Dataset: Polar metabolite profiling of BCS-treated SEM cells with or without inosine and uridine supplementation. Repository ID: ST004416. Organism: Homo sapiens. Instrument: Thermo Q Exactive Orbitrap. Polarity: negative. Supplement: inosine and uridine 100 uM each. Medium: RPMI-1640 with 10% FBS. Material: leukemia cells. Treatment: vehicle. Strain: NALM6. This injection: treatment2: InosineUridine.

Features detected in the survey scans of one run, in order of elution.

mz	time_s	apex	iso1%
134.866	460	5.0e5	-
291.072	460	4.3e5	-
371.047	460	4.0e5	-
562.954	460	3.4e5	-
207.051	460	3.4e5	-
141.032	460	3.3e5	-
321.063	460	3.2e5	-
586.992	460	3.1e5	-
199.026	460	2.9e5	-
356.055	460	2.8e5	-
159.031	460	2.8e5	-
183.007	461	5.6e5	-
124.989	461	4.8e5	-
423.058	461	3.4e5	-
141.021	461	2.6e5	-
357.067	462	1.8e6	-
278.998	462	1.6e6	-
175.087	462	1.5e6	-
144.970	462	1.3e6	-
75.009	462	9.1e5	-
233.067	462	8.2e5	-
83.014	462	8.1e5	-
228.010	462	6.7e5	-
92.928	462	5.5e5	-
201.018	462	5.0e5	-
94.925	462	4.4e5	-
295.067	462	4.1e5	-
451.090	462	3.7e5	-
331.088	462	3.4e5	-
112.014	462	2.4e5	-
229.036	462	2.1e5	-
405.067	462	1.8e5	-
145.052	462	1.7e5	-
174.965	463	1.1e6	-
369.085	463	7.3e5	-
175.014	463	6.5e5	-
175.040	463	6.5e5	-
148.035	463	4.9e5	-
175.002	463	4.5e5	-
278.002	463	4.1e5	-
384.050	463	3.4e5	-
193.036	463	3.3e5	-
145.036	463	3.3e5	-
179.020	463	2.6e5	-
383.064	465	1.8e6	15
366.057	465	1.5e6	-
235.046	465	1.2e6	-
275.041	465	7.6e5	-
263.041	465	6.8e5	-
382.965	465	6.5e5	-
578.949	465	4.3e5	-
134.896	465	3.8e5	-
222.999	465	3.6e5	-
469.100	465	3.3e5	-
382.079	465	3.3e5	-
381.031	465	3.2e5	-
262.065	465	3.1e5	-
308.981	465	3.0e5	-
163.062	465	2.9e5	-
407.083	465	2.8e5	-
191.038	465	2.7e5	-
151.982	465	2.7e5	-
422.996	465	2.2e5	-
136.864	465	2.0e5	-
348.062	466	1.4e6	-
465.069	466	5.2e5	-
73.029	466	4.9e5	-
269.014	466	2.9e5	-
274.057	466	2.6e5	-
393.037	466	1.7e5	-
432.024	467	7.5e5	-
381.084	467	5.7e5	-
174.999	467	3.1e5	-
438.093	467	2.4e5	-
343.042	467	2.2e5	-
246.020	467	2.0e5	-
346.056	468	1.3e6	16
402.014	468	1.2e6	-
439.090	468	7.9e5	-
382.067	468	5.2e5	-
110.992	468	2.3e5	-
275.013	468	2.3e5	-
421.078	468	1.2e5	-
212.003	469	6.3e5	-
75.009	469	5.5e5	-
331.048	469	4.9e5	-
138.016	469	4.7e5	-
495.079	469	4.1e5	-
291.969	469	3.9e5	-
448.019	469	3.1e5	-
181.992	469	1.3e5	-
564.952	470	3.2e5	-
254.951	470	3.0e5	-
226.939	470	2.9e5	-
272.944	470	2.8e5	-
320.965	470	2.0e5	-
98.025	470	1.7e5	-
207.015	470	1.7e5	-
155.994	470	1.7e5	-
321.082	470	1.1e5	-
256.949	472	3.9e5	-
396.970	472	3.5e5	-
141.982	472	2.4e5	-
513.089	472	2.0e5	-
138.003	472	1.8e5	-
483.079	472	1.8e5	-
332.075	473	3.6e5	-
137.008	473	2.6e5	-
224.941	473	2.3e5	-
114.057	473	1.7e5	-
92.047	473	1.6e5	-
363.074	473	1.5e5	-
127.041	473	1.5e5	-
565.945	473	1.5e5	-
144.032	473	1.3e5	-
148.995	473	1.1e5	-
563.949	474	1.1e6	-
383.985	474	9.7e5	-
698.081	474	9.7e5	26
419.064	474	5.0e5	-
212.076	474	3.5e5	-
377.073	474	2.9e5	-
281.470	474	2.9e5	-
270.946	474	2.6e5	-
179.057	474	2.2e5	-
153.032	474	2.1e5	-
184.992	474	1.6e5	-
256.236	474	1.5e5	-
427.054	474	1.5e5	-
505.064	474	1.2e5	-
153.994	474	1.0e5	-
540.053	475	1.7e6	23
335.062	475	1.3e6	-
167.000	475	3.9e5	-
318.096	475	3.8e5	-
123.010	475	3.2e5	-
854.134	475	2.2e5	-
467.085	475	2.2e5	-
333.027	475	1.7e5	-
73.570	475	1.1e5	-
407.063	476	6.9e5	-
576.031	476	4.6e5	-
264.072	476	1.6e5	-
218.031	476	1.5e5	-
87.045	476	1.4e5	-
191.057	476	1.2e5	-
255.233	477	9.4e5	-
283.264	477	3.5e5	-
121.031	477	2.7e5	-
256.096	477	2.0e5	-
463.053	477	1.8e5	-
408.059	478	1.1e6	27
409.043	478	8.7e5	-
445.043	478	5.4e5	-
127.053	478	5.0e5	-
411.078	478	3.8e5	-
108.013	478	3.5e5	-
102.020	478	3.4e5	-
110.026	478	3.2e5	-
200.998	478	2.7e5	-
200.026	478	2.6e5	-
166.055	478	2.2e5	-
361.022	478	2.2e5	-
393.067	478	1.6e5	-
429.048	480	1.3e6	-
201.022	480	1.1e6	-
175.084	480	9.8e5	-
461.074	480	9.1e5	-
421.062	480	8.4e5	-
346.046	480	6.8e5	-
479.085	480	6.1e5	-
251.077	480	5.8e5	-
287.041	480	5.4e5	-
136.042	480	2.1e5	-
391.052	480	1.6e5	-
392.052	481	8.2e5	-
165.021	481	5.8e5	-
428.052	481	3.9e5	-
507.079	482	5.2e5	-
425.057	482	3.1e5	-
102.028	482	3.1e5	-
838.139	483	1.7e6	32
363.057	483	1.4e6	-
487.200	483	8.2e5	-
523.074	483	4.9e5	-
271.004	486	1.3e6	-
407.012	486	8.8e5	-
311.168	488	1.3e6	-
499.050	488	1.1e6	-
185.987	488	1.0e6	-
365.036	488	9.6e5	-
79.957	488	7.4e5	-
535.074	488	7.4e5	-
350.049	488	6.9e5	-
73.029	490	1.1e6	-
212.999	490	9.8e5	-
302.035	491	1.6e6	-
80.965	492	1.3e6	-
174.780	493	1.5e6	-
72.993	493	1.1e6	-
170.010	494	1.5e6	-
437.020	494	1.2e6	-
83.014	496	1.8e6	-
152.990	496	1.7e6	-
487.201	496	1.4e6	-
390.036	497	1.5e6	-
389.013	498	1.2e6	-
161.047	498	7.7e5	-
501.215	499	1.1e6	-
175.271	501	1.4e6	-
234.992	501	1.1e6	-
261.073	501	1.1e6	-
110.026	501	8.2e5	-
176.135	503	1.7e6	-
175.967	505	1.0e6	-
483.105	506	1.4e6	-
254.991	506	1.3e6	-
83.014	507	1.8e6	-
175.271	508	1.3e6	-
358.090	509	1.4e6	-
117.009	509	1.1e6	-
73.029	509	7.9e5	-
169.015	511	1.1e6	-
893.225	511	9.4e5	-
84.992	511	7.8e5	-
291.036	512	5.3e5	-
74.025	513	1.2e6	-
247.046	514	1.7e6	-
185.987	514	1.1e6	-
396.971	514	6.8e5	-
106.997	514	4.5e5	-
407.062	515	9.4e5	-
392.064	515	8.3e5	-
303.036	515	6.2e5	-
619.098	515	5.1e5	-
104.036	515	4.1e5	-
409.099	516	1.2e6	-
311.168	516	8.7e5	-
507.079	516	7.5e5	-
251.041	516	6.9e5	-
572.000	516	3.9e5	-
359.053	517	1.4e6	-
124.000	517	1.1e6	-
334.076	519	6.6e5	-
287.041	519	6.0e5	-
177.041	519	4.8e5	-
396.998	520	1.8e6	16
309.018	520	1.4e6	-
161.010	520	6.4e5	-
78.959	520	4.8e5	-
88.040	520	4.2e5	-
129.040	520	3.9e5	-
156.003	520	3.6e5	-
217.036	520	3.2e5	-
190.037	521	1.1e6	-
489.069	521	1.1e6	-
201.022	521	1.0e6	-
523.074	521	8.2e5	-
686.123	521	6.4e5	-
182.059	522	1.5e6	-
170.010	522	1.3e6	-
261.072	522	1.2e6	-
167.990	522	4.8e5	-
293.051	522	4.6e5	-
525.036	522	4.3e5	-
161.047	522	3.9e5	-
122.992	522	3.9e5	-
134.049	522	3.7e5	-
234.992	522	3.1e5	-
628.070	522	3.1e5	-
349.041	523	1.0e6	-
175.052	523	8.6e5	-
175.009	523	7.7e5	-
460.078	523	6.7e5	-
215.978	523	4.2e5	-
152.036	523	2.6e5	-
155.994	524	1.4e6	-
175.038	524	1.1e6	-
431.076	524	9.1e5	26
349.059	524	4.0e5	-
197.058	524	3.1e5	-
203.021	524	2.7e5	-
324.066	524	2.5e5	-
322.980	524	2.4e5	-
405.067	524	2.0e5	-
105.020	525	1.1e6	-
137.042	525	9.0e5	-
453.088	525	7.0e5	-
251.024	525	5.9e5	-
551.069	525	4.1e5	-
366.068	525	3.9e5	-
317.032	525	2.8e5	-
132.869	525	1.7e5	-
320.062	527	4.6e5	-
229.036	527	2.8e5	-
151.005	527	2.0e5	-
350.049	527	1.7e5	-
275.041	528	1.2e6	-
306.056	528	8.6e5	-
363.057	528	8.4e5	-
352.997	528	4.5e5	-
319.048	528	3.7e5	-
675.072	528	3.3e5	-
159.031	528	3.0e5	-
279.072	528	2.6e5	-
490.072	528	2.6e5	-
123.010	528	2.2e5	-
377.072	528	2.0e5	-
475.066	529	8.5e5	37
335.062	529	6.5e5	-
261.061	529	6.4e5	-
278.998	529	5.9e5	-
86.001	529	5.8e5	-
218.031	529	3.3e5	-
200.025	529	3.1e5	-
345.057	529	2.7e5	-
233.031	529	2.5e5	-
275.013	529	2.5e5	-
278.002	529	2.1e5	-
521.058	529	1.7e5	-
175.011	530	9.7e5	-
138.987	530	6.4e5	-
258.985	530	5.7e5	-
259.984	530	4.6e5	-
307.988	530	4.6e5	-
205.036	530	4.5e5	-
462.078	530	4.1e5	-
259.977	530	3.6e5	-
166.055	530	2.9e5	-
389.053	530	2.7e5	-
202.037	530	2.4e5	-
260.992	530	2.3e5	-
265.020	530	2.3e5	-
279.061	530	1.5e5	-
345.045	530	1.3e5	-
174.961	531	7.1e5	-
116.984	531	3.4e5	-
360.026	531	2.4e5	-
515.232	531	2.2e5	-
488.073	531	1.9e5	-
256.236	531	1.7e5	-
365.993	531	1.5e5	-
379.088	531	1.5e5	-
524.078	531	1.3e5	-
477.069	532	5.7e5	-
200.987	532	2.5e5	-
393.068	532	1.9e5	-
309.046	532	1.9e5	-
334.126	532	1.4e5	-
197.007	534	6.0e5	-
423.078	534	4.3e5	-
550.117	534	3.0e5	-
174.997	534	2.3e5	-
453.014	535	2.8e5	-
405.048	535	2.5e5	-
493.064	535	2.5e5	-
175.059	535	1.9e5	-
378.046	535	1.8e5	-
177.005	535	1.6e5	-
156.032	535	1.5e5	-
495.079	536	1.3e6	18
152.990	536	7.4e5	-
426.070	536	4.3e5	-
381.981	536	3.5e5	-
151.995	536	3.1e5	-
199.026	536	2.6e5	-
200.998	536	2.5e5	-
395.083	536	2.4e5	-
273.006	536	2.3e5	-
169.009	536	1.7e5	-
276.987	536	1.6e5	-
393.981	536	1.6e5	-
458.039	536	1.5e5	-
488.203	536	1.2e5	-
339.200	537	5.2e5	-
387.067	537	5.1e5	-
175.043	537	3.7e5	-
259.046	537	2.7e5	-
326.188	537	2.4e5	-
410.960	537	1.9e5	-
431.064	537	1.6e5	-
333.027	537	1.6e5	-
370.060	537	1.3e5	-
83.014	538	9.8e5	-
249.062	538	9.2e5	-
323.029	538	4.2e5	-
364.991	538	3.5e5	-
207.052	538	2.9e5	-
165.021	538	2.9e5	-
149.047	538	2.1e5	-
394.067	538	2.0e5	-
329.052	538	2.0e5	-
96.977	538	2.0e5	-
502.220	538	1.7e5	-
81.046	538	1.4e5	-
267.072	539	1.3e6	11
175.089	539	1.2e6	-
283.264	539	4.4e5	-
467.084	539	3.5e5	-
141.021	539	3.5e5	-
